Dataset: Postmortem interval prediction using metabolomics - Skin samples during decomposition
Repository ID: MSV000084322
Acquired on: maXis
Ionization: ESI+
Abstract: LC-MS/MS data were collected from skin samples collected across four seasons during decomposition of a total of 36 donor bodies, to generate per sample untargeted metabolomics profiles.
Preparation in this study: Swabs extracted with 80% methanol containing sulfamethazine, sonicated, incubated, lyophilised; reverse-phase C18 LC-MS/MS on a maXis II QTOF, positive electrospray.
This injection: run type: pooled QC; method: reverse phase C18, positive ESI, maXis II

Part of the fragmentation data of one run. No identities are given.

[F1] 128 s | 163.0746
[105.0302,30%] | [106.0408,14%] | [163.0708,100%]

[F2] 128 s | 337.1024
[333.0987,5%] | [337.1046,100%]

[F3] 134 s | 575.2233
[233.0389,16%] | [233.0838,6%] | [253.0177,12%] | [261.0844,11%] | [261.1126,42%] | [262.1113,14%] | [287.0580,9%] | [337.0394,5%] | [337.0999,59%] | [338.0007,9%] | [338.1062,28%] | [364.9823,6%] | [365.1290,100%] | [366.1199,7%] | [366.1484,20%] | [367.0869,7%] | [367.1414,8%] | [464.2002,8%]

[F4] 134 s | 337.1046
[313.2059,3%] | [337.1054,100%]

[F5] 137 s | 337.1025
[205.1998,4%] | [281.2344,3%] | [289.1674,5%] | [295.1886,1%] | [313.1971,4%] | [331.2247,3%] | [337.1025,100%]

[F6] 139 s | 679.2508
[134.1068,5%] | [160.9936,4%] | [163.0754,4%] | [190.0163,6%] | [241.8905,5%] | [267.0496,6%] | [336.2131,5%] | [337.0325,6%] | [337.1025,61%] | [337.2079,4%] | [338.0858,11%] | [338.1064,9%] | [365.0692,10%] | [365.1371,100%] | [365.9579,4%] | [366.0449,6%] | [366.1414,27%] | [467.0352,4%]

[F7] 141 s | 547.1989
[211.0765,3%] | [233.0782,17%] | [265.2446,4%] | [311.1793,4%] | [336.9914,3%] | [337.0181,5%] | [337.0432,6%] | [337.1090,100%] | [337.1811,4%] | [338.0872,12%] | [338.1176,15%] | [339.0670,3%] | [339.1025,3%] | [349.1546,3%] | [365.1166,4%] | [515.1950,3%]

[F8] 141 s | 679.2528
[224.9160,6%] | [316.0939,5%] | [335.1790,4%] | [337.1076,56%] | [338.1122,18%] | [363.2916,3%] | [364.9607,6%] | [365.0729,8%] | [365.1355,100%] | [365.9963,5%] | [366.1021,15%] | [366.1397,23%] | [367.1414,7%] | [369.1841,5%] | [396.2040,4%] | [429.9386,4%] | [536.9663,5%] | [677.3088,4%]

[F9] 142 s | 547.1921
[233.0530,2%] | [233.0803,16%] | [234.0904,4%] | [313.1774,3%] | [320.9210,2%] | [337.1037,100%] | [338.0453,4%] | [338.1118,28%] | [339.0303,3%] | [339.0899,4%] | [339.1206,5%] | [340.2361,2%] | [353.2336,2%] | [452.9225,3%]

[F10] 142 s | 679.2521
[243.2722,2%] | [267.0519,3%] | [303.0199,2%] | [337.0274,2%] | [337.1027,59%] | [338.1175,18%] | [339.0861,4%] | [339.1333,4%] | [365.0568,6%] | [365.1382,100%] | [366.0791,4%] | [366.1468,33%] | [367.1602,3%] | [371.2133,3%] | [373.0594,2%] | [468.0019,2%] | [485.0239,4%] | [597.9615,5%]

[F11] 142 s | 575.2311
[197.0029,17%] | [233.0877,14%] | [234.0860,21%] | [251.1340,22%] | [261.1013,36%] | [319.2203,17%] | [337.1036,97%] | [338.1164,33%] | [339.2008,16%] | [340.2513,15%] | [353.1966,13%] | [359.1031,13%] | [365.0610,24%] | [365.0986,17%] | [365.1409,100%] | [366.1339,18%] | [541.1871,21%] | [564.4048,12%]

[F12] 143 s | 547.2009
[181.0294,4%] | [233.0758,24%] | [236.9478,5%] | [239.0007,6%] | [253.0477,6%] | [318.8255,3%] | [336.9950,4%] | [337.1039,100%] | [337.2029,6%] | [337.4005,4%] | [338.0594,6%] | [338.1107,25%] | [339.0910,5%] | [341.9261,6%] | [356.1864,3%] | [391.0504,3%] | [482.9834,2%] | [513.1824,3%]

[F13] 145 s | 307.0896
[105.0317,12%] | [148.0343,6%] | [155.0106,8%] | [183.9039,4%] | [183.9958,6%] | [184.0065,8%] | [204.0407,10%] | [241.1121,7%] | [307.0853,100%]

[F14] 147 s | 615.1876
[156.0117,3%] | [271.0279,14%] | [272.0372,3%] | [272.9747,3%] | [301.0745,8%] | [335.1736,3%] | [336.9968,4%] | [337.1045,100%] | [338.0412,3%] | [338.1032,21%] | [338.6752,2%] | [339.1122,3%] | [559.3524,3%]

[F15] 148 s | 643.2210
[271.0347,7%] | [289.9145,4%] | [301.0012,10%] | [301.0518,9%] | [301.0894,5%] | [302.0775,9%] | [364.1131,4%] | [365.0370,6%] | [365.1309,100%] | [366.0779,6%] | [366.1448,26%] | [367.1442,14%] | [371.0637,10%] | [599.2731,6%] | [609.3224,3%] | [610.9727,4%] | [611.1258,4%] | [631.1287,3%]

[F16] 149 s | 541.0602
[108.0441,4%] | [156.0116,21%] | [261.1097,7%] | [262.1020,3%] | [271.0308,100%] | [272.0341,13%] | [273.0178,8%] | [301.0732,2%]

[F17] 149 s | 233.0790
[219.0171,6%] | [233.0794,100%]

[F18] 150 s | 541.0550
[95.0862,3%] | [156.0079,23%] | [157.0076,2%] | [234.0744,2%] | [261.1149,4%] | [271.0308,100%] | [271.9814,3%] | [272.0325,13%] | [273.0308,7%] | [302.9207,3%]

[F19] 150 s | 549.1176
[115.9649,12%] | [156.0173,14%] | [204.0414,35%] | [205.0617,10%] | [213.1225,9%] | [233.0790,14%] | [258.9776,10%] | [271.0344,15%] | [279.0911,100%] | [280.0988,12%] | [281.0810,10%] | [291.1646,11%] | [337.0587,12%] | [337.0994,94%] | [338.0972,20%] | [338.1177,26%] | [375.0962,11%] | [511.2906,10%]

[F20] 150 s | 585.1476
[108.0422,4%] | [150.0378,5%] | [155.9608,5%] | [156.0077,14%] | [156.9985,4%] | [157.1708,4%] | [158.0046,4%] | [242.1371,4%] | [267.1557,6%] | [270.0016,3%] | [270.8437,3%] | [270.9672,7%] | [271.0306,100%] | [272.0054,11%] | [272.0368,12%] | [273.0182,7%] | [289.1184,3%] | [365.0150,4%]

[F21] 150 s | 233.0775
[233.0799,100%]

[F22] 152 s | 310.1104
[107.0863,17%] | [143.1007,18%] | [209.1614,12%] | [210.0481,11%] | [210.0685,8%] | [210.0988,15%] | [211.0543,10%] | [236.0734,10%] | [237.9200,12%] | [238.0866,55%] | [245.9001,7%] | [254.0957,16%] | [282.0617,15%] | [283.0695,12%] | [304.1817,14%] | [310.1133,100%]

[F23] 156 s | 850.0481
[227.9787,7%] | [348.9525,9%] | [388.9716,9%] | [411.9404,9%] | [416.0619,7%] | [493.9427,7%] | [563.9705,10%] | [655.9600,7%] | [663.3321,7%] | [675.8973,10%] | [675.9899,14%] | [695.9286,8%] | [807.8530,7%] | [808.0022,100%] | [808.9270,10%] | [808.9696,15%] | [809.0150,30%] | [850.0602,35%]

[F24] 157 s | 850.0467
[232.9144,8%] | [304.9225,8%] | [359.9574,8%] | [431.9249,9%] | [431.9527,14%] | [471.9664,9%] | [515.9532,8%] | [543.9242,8%] | [543.9567,13%] | [563.9718,11%] | [675.9874,20%] | [676.9840,13%] | [807.7446,14%] | [807.9001,37%] | [807.9946,100%] | [808.9572,12%] | [809.0329,20%] | [850.0521,44%]

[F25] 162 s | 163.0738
[99.0481,14%] | [105.0376,39%] | [163.0716,100%]

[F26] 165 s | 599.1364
[105.0316,2%] | [155.9760,3%] | [156.0124,23%] | [283.1681,2%] | [284.8493,2%] | [285.0200,100%] | [285.9534,2%] | [286.0230,15%] | [286.9394,3%] | [287.0228,28%] | [343.1556,2%] | [407.0410,2%] | [407.0604,2%]

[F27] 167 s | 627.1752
[155.9843,3%] | [156.0103,17%] | [157.0096,3%] | [163.0514,4%] | [163.0778,15%] | [191.9561,3%] | [214.9616,2%] | [267.0349,3%] | [267.0569,4%] | [285.0184,100%] | [286.0167,12%] | [286.9513,2%] | [287.0202,27%] | [309.1278,4%] | [340.1243,4%] | [435.0795,4%] | [487.2575,3%] | [551.8776,3%]

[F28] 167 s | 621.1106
[227.8959,5%] | [233.0803,5%] | [244.9277,4%] | [249.0336,4%] | [267.9349,5%] | [285.0133,4%] | [287.0164,5%] | [302.3017,4%] | [305.1003,5%] | [322.9692,12%] | [329.9071,5%] | [336.9718,6%] | [337.0323,4%] | [337.1016,100%] | [338.1103,14%] | [339.1846,6%] | [373.2146,5%] | [455.9892,7%]

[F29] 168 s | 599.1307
[108.0503,3%] | [156.0127,33%] | [157.0154,6%] | [158.0032,5%] | [200.9941,3%] | [284.9173,3%] | [285.0194,100%] | [285.0724,3%] | [285.9407,4%] | [285.9964,8%] | [286.0237,7%] | [287.0192,60%] | [313.0354,4%] | [339.2019,4%] | [407.0434,6%] | [409.0582,5%] | [411.0194,4%] | [563.1686,4%]

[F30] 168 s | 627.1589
[156.0174,22%] | [156.9829,15%] | [229.0775,20%] | [285.0235,84%] | [285.9878,17%] | [286.0266,21%] | [287.0228,100%] | [295.0497,23%] | [311.1885,17%] | [315.0319,20%] | [331.0718,20%] | [332.0607,17%] | [337.1125,18%] | [340.2111,17%] | [349.1597,21%] | [427.1173,18%] | [435.1002,15%] | [494.9870,19%]

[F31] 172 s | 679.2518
[337.0366,5%] | [337.1062,46%] | [338.1070,6%] | [339.0865,3%] | [365.0447,3%] | [365.1325,100%] | [366.0569,3%] | [366.1338,19%] | [367.1275,3%]

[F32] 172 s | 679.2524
[337.0399,6%] | [337.1077,41%] | [338.1081,12%] | [365.0410,4%] | [365.1322,100%] | [366.1392,20%] | [367.1460,6%]

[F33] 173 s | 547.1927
[233.0399,3%] | [233.0791,16%] | [234.0792,4%] | [235.0729,4%] | [261.0847,5%] | [281.0248,3%] | [282.0281,3%] | [283.0361,3%] | [318.9246,3%] | [329.0536,3%] | [336.8226,2%] | [337.1004,100%] | [338.1104,33%] | [371.0577,3%] | [399.1039,3%] | [511.1667,3%] | [527.1867,3%] | [545.2032,2%]

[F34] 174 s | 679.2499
[337.1031,50%] | [338.1062,14%] | [365.0544,5%] | [365.1347,100%] | [366.1383,17%] | [367.1471,7%]

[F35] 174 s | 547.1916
[163.0735,6%] | [233.0790,21%] | [234.0889,4%] | [235.0968,4%] | [315.0170,2%] | [335.2247,3%] | [337.0387,14%] | [337.1058,100%] | [337.1793,3%] | [338.1070,17%] | [339.0930,3%] | [339.1135,5%] | [339.2233,4%] | [339.3127,3%] | [378.9632,3%] | [395.0771,2%] | [513.2029,4%] | [527.1024,4%]

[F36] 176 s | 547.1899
[207.0278,3%] | [207.0546,3%] | [232.9504,3%] | [233.0728,9%] | [241.0941,2%] | [261.1082,5%] | [310.1107,3%] | [318.9260,3%] | [337.0473,11%] | [337.1031,100%] | [337.9694,3%] | [338.0360,5%] | [338.1092,20%] | [339.1128,2%] | [339.1831,3%] | [341.1376,2%] | [355.1835,3%] | [365.1229,3%]

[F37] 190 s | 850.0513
[227.9188,4%] | [242.9810,4%] | [247.9353,7%] | [248.9156,5%] | [289.9459,4%] | [295.9523,4%] | [299.9394,8%] | [339.9368,7%] | [363.9468,4%] | [451.9446,7%] | [543.9619,5%] | [675.8248,5%] | [675.9419,6%] | [675.9914,6%] | [676.9874,9%] | [807.9972,100%] | [809.0012,15%] | [810.0087,5%]

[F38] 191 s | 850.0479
[227.9274,7%] | [236.9604,9%] | [248.9880,8%] | [292.8853,8%] | [319.8947,13%] | [332.2234,10%] | [339.9426,8%] | [360.9563,8%] | [452.8878,8%] | [563.9741,8%] | [580.7427,9%] | [583.9840,9%] | [655.9741,18%] | [675.9676,43%] | [695.9813,11%] | [807.9998,100%] | [808.9969,39%] | [850.0414,61%]

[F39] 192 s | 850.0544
[195.0078,7%] | [227.9259,8%] | [254.9677,7%] | [297.9318,10%] | [319.9274,11%] | [329.9762,8%] | [339.9443,8%] | [340.8996,9%] | [389.9385,7%] | [563.9695,9%] | [583.9521,8%] | [655.9310,11%] | [675.9914,9%] | [807.7843,8%] | [808.0010,100%] | [808.9182,7%] | [809.0113,24%] | [850.0505,42%]

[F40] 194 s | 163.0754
[105.0329,78%] | [163.0761,100%]

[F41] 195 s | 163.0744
[105.0375,15%] | [163.0732,100%]

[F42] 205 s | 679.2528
[337.1033,50%] | [338.1018,13%] | [365.1349,100%] | [366.0737,3%] | [366.1424,21%] | [367.1347,2%]

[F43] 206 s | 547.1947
[165.0782,4%] | [202.9397,4%] | [233.0741,25%] | [234.0800,5%] | [235.0260,3%] | [249.8854,4%] | [329.1612,5%] | [333.0605,5%] | [334.0880,6%] | [335.0592,3%] | [337.0488,6%] | [337.1017,100%] | [338.0215,3%] | [338.1089,39%] | [339.0560,5%] | [411.8619,4%] | [473.1332,3%] | [527.4576,3%]

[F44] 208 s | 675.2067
[163.0696,4%] | [163.0839,4%] | [197.0117,2%] | [311.0711,2%] | [332.9744,3%] | [333.0040,5%] | [333.0650,40%] | [334.0606,3%] | [337.0320,5%] | [337.1002,13%] | [343.1466,2%] | [350.0426,3%] | [365.0332,4%] | [365.1374,100%] | [366.1321,16%] | [367.1310,5%] | [367.1561,3%] | [649.0161,3%]

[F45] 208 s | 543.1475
[165.0266,12%] | [229.0657,7%] | [233.0750,74%] | [234.0812,14%] | [237.9702,17%] | [263.0381,11%] | [267.0598,10%] | [299.9095,9%] | [332.9869,7%] | [333.0662,100%] | [334.0437,13%] | [334.0731,17%] | [335.0283,10%] | [337.1084,15%] | [354.1901,8%] | [384.9684,8%] | [417.0833,8%] | [454.9256,21%]

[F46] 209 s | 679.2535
[337.0591,7%] | [337.1021,50%] | [338.1018,8%] | [364.9119,2%] | [365.0056,2%] | [365.0434,4%] | [365.1349,100%] | [366.1387,20%] | [367.1378,4%]

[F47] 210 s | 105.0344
[105.0335,100%] | [105.0756,26%] | [105.3059,7%]

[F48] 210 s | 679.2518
[201.0514,2%] | [337.0066,3%] | [337.1034,78%] | [338.1107,11%] | [365.1339,100%] | [366.1378,34%] | [485.0858,2%] | [563.2040,2%]

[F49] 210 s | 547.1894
[115.9566,2%] | [205.0457,2%] | [233.0754,12%] | [235.0771,3%] | [247.0839,4%] | [252.1004,2%] | [312.6833,2%] | [335.8551,3%] | [336.9878,5%] | [337.1047,100%] | [338.1100,24%] | [339.0882,3%] | [407.0539,3%] | [523.9627,2%]

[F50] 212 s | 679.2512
[337.1036,57%] | [338.1102,8%] | [339.1065,5%] | [365.0070,3%] | [365.1366,100%] | [366.0831,2%] | [366.1421,28%] | [677.2938,3%]

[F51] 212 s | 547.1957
[116.0721,3%] | [163.0715,3%] | [168.9939,3%] | [212.9743,4%] | [233.0819,21%] | [253.0125,4%] | [256.9419,3%] | [292.1401,3%] | [310.0995,3%] | [329.1833,3%] | [335.1841,3%] | [337.1057,100%] | [338.1116,25%] | [339.1258,6%] | [366.1253,4%] | [373.2018,4%] | [401.2429,3%] | [407.0550,3%]

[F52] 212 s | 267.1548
[152.9053,23%] | [185.1160,62%] | [213.1381,89%] | [249.1327,100%]

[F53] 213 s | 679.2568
[128.9749,3%] | [164.0864,2%] | [227.9288,2%] | [337.0361,4%] | [337.1044,61%] | [338.1072,14%] | [339.0882,2%] | [365.1360,100%] | [366.1419,30%] | [367.1516,2%]

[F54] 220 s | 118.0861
[118.0264,26%] | [118.0845,100%]

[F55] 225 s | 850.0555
[230.1296,6%] | [258.9536,7%] | [267.0164,6%] | [276.9019,8%] | [292.9023,6%] | [333.9276,7%] | [340.9174,8%] | [346.9505,7%] | [359.9382,8%] | [514.9111,6%] | [675.9644,17%] | [676.0064,15%] | [807.7859,11%] | [807.8879,9%] | [808.0084,100%] | [808.8682,10%] | [808.9554,12%] | [810.0010,8%]

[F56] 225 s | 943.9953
[193.1158,31%] | [260.8871,30%] | [392.8678,14%] | [397.1603,17%] | [504.1515,11%] | [554.8766,11%] | [663.3323,11%] | [664.6357,5%] | [746.0211,5%] | [750.9500,16%] | [777.2592,16%] | [883.4897,9%] | [941.5092,15%] | [943.9927,100%]

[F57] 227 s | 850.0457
[160.9885,6%] | [248.9034,7%] | [249.0408,5%] | [268.0096,5%] | [299.9177,9%] | [311.0825,5%] | [317.9434,5%] | [350.9633,6%] | [523.9651,6%] | [563.9732,8%] | [564.9559,6%] | [566.9636,7%] | [655.9762,6%] | [675.9666,12%] | [807.8515,8%] | [807.9965,100%] | [808.9305,7%] | [809.0038,16%]

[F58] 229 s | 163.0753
[105.0103,8%] | [105.0309,32%] | [116.0046,9%] | [131.9651,8%] | [163.0727,100%]

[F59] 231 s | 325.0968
[108.0528,74%] | [111.0762,86%] | [135.1243,63%] | [193.0238,92%] | [227.1612,68%] | [231.1490,70%] | [232.0413,84%] | [245.0769,72%] | [250.0197,43%] | [265.2493,70%] | [267.0685,55%] | [277.1066,62%] | [285.2831,54%] | [286.0462,45%] | [297.0471,100%] | [323.2368,47%]

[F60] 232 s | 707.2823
[219.1528,9%] | [248.1981,9%] | [365.1294,100%] | [366.1078,12%] | [366.1344,8%] | [367.0919,9%] | [367.1503,10%] | [391.0547,8%] | [392.0495,12%] | [393.2260,8%] | [395.1090,8%] | [407.0638,15%] | [408.0951,9%] | [409.0634,21%] | [423.1290,10%] | [425.1804,9%] | [433.0236,8%] | [533.1254,9%]

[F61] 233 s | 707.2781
[240.0457,8%] | [301.0887,9%] | [305.9872,7%] | [337.1066,26%] | [363.0166,7%] | [365.1293,100%] | [366.1307,41%] | [367.1528,11%] | [388.0470,8%] | [395.0466,10%] | [396.1289,8%] | [407.0267,9%] | [408.0603,9%] | [409.0653,17%] | [410.0215,8%] | [427.0862,8%] | [560.0758,9%] | [665.1439,8%]

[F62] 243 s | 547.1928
[115.9598,6%] | [151.9778,7%] | [223.0961,5%] | [233.0466,12%] | [233.0741,5%] | [278.1826,4%] | [278.2046,6%] | [303.1364,5%] | [309.7953,4%] | [321.8711,5%] | [331.1903,5%] | [336.9810,5%] | [337.0154,6%] | [337.1093,100%] | [338.0764,7%] | [338.1106,14%] | [365.1457,6%] | [545.2699,4%]

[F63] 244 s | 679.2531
[233.1245,4%] | [243.0365,4%] | [251.1606,5%] | [278.1941,5%] | [333.9078,3%] | [337.0008,4%] | [337.1051,83%] | [337.8935,3%] | [338.1095,23%] | [339.0941,6%] | [339.2294,4%] | [365.0628,13%] | [365.1349,100%] | [366.1367,24%] | [366.4092,4%] | [367.1330,6%] | [392.1270,3%] | [399.0591,3%]

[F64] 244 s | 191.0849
[98.0942,6%] | [105.0266,5%] | [165.0533,11%] | [173.1171,7%] | [178.0757,6%] | [189.0602,6%] | [191.0841,100%]

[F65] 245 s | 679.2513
[278.1924,4%] | [308.0507,2%] | [323.2014,2%] | [337.1049,48%] | [338.0598,2%] | [338.1092,14%] | [339.1146,5%] | [364.2001,2%] | [364.9792,3%] | [365.0001,3%] | [365.0490,4%] | [365.1335,100%] | [365.2114,2%] | [366.1339,14%]

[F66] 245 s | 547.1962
[115.9507,4%] | [233.0719,12%] | [234.8702,3%] | [248.8983,4%] | [269.1058,3%] | [271.1162,4%] | [278.2022,4%] | [283.0298,4%] | [291.1478,3%] | [337.0223,6%] | [337.1058,100%] | [338.1009,24%] | [339.1030,3%] | [368.7034,3%] | [407.0487,3%] | [417.0557,4%] | [511.3326,4%] | [529.2846,3%]

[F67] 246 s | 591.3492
[149.0585,7%] | [233.1362,7%] | [234.1214,6%] | [277.0922,8%] | [278.1346,8%] | [278.1889,100%] | [279.1098,9%] | [279.1467,7%] | [279.1843,16%] | [280.2057,10%] | [299.9292,9%] | [310.0079,7%] | [331.1917,8%] | [350.0941,8%] | [366.1143,8%] | [407.0472,14%] | [473.0570,7%] | [533.2939,6%]

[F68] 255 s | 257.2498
[125.0612,11%] | [163.0739,9%] | [230.0483,8%] | [236.8832,9%] | [257.2467,100%]

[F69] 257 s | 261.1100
[237.9506,5%] | [261.1102,100%]

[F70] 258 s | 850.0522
[245.9375,6%] | [299.9305,6%] | [317.9394,5%] | [319.9255,5%] | [328.9615,5%] | [431.9442,6%] | [436.1420,5%] | [451.9597,5%] | [452.9613,5%] | [563.9774,5%] | [581.2846,5%] | [655.9860,10%] | [675.9848,17%] | [807.7712,6%] | [807.8911,8%] | [808.0021,100%] | [808.9914,13%] | [850.0617,29%]

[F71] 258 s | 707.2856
[149.0672,4%] | [285.0570,6%] | [337.0998,12%] | [339.2130,5%] | [365.1391,100%] | [366.1378,35%] | [367.1485,7%] | [391.0523,5%] | [392.0435,5%] | [407.0592,12%] | [409.0554,15%] | [410.0700,6%] | [411.0853,4%] | [423.2064,4%] | [425.2214,4%] | [449.1412,5%] | [482.3037,4%] | [609.1677,4%]

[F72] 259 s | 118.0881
[90.9029,12%] | [116.0358,8%] | [118.0891,100%]

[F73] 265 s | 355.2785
[249.0442,88%] | [303.1674,26%] | [313.2156,100%] | [319.0792,21%] | [331.2071,88%] | [336.0440,75%] | [337.1982,42%] | [349.0844,42%]

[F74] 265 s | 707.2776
[125.0627,7%] | [191.1013,7%] | [241.9447,7%] | [263.1527,7%] | [279.1795,6%] | [285.0567,7%] | [337.0845,9%] | [365.0630,8%] | [365.1337,100%] | [365.1788,5%] | [366.1413,19%] | [367.1366,7%] | [407.0560,10%] | [408.0032,6%] | [409.0176,10%] | [453.0550,6%] | [578.4580,6%] | [610.2050,5%]
